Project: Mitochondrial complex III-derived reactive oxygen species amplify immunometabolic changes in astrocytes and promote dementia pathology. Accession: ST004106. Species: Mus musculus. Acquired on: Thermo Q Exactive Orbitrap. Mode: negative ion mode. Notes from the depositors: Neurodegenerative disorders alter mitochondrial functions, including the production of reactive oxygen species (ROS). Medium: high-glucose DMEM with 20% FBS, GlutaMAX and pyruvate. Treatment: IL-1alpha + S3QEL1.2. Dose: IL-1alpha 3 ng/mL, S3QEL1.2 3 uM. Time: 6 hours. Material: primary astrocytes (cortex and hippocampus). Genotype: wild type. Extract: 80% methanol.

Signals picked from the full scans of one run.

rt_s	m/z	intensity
795	189.004	3.2e4
795	101.036	3.0e4
795	178.051	3.0e4
796	255.233	1.7e5
796	527.971	1.5e5
796	158.910	7.4e4
796	135.031	5.9e4
796	167.035	5.1e4
796	734.904	4.6e4
796	822.890	4.4e4
796	142.026	4.0e4
796	119.025	3.4e4
796	121.041	3.0e4
798	98.974	2.0e5
798	546.502	1.0e5
798	141.264	6.4e4
798	127.004	6.1e4
798	101.061	5.3e4
798	238.982	5.2e4
798	566.463	4.8e4
798	139.051	4.5e4
798	165.067	3.9e4
798	172.025	3.6e4
798	308.968	3.2e4
798	664.972	3.1e4
798	135.056	3.0e4
799	149.009	2.4e5
799	663.025	1.2e5
799	283.264	8.4e4
799	225.985	7.5e4
799	161.036	4.8e4
799	766.018	3.5e4
800	257.176	7.9e4
800	647.916	5.8e4
800	94.972	5.4e4
800	587.030	5.4e4
800	261.027	4.1e4
800	761.000	3.6e4
800	358.948	3.3e4
800	536.069	3.1e4
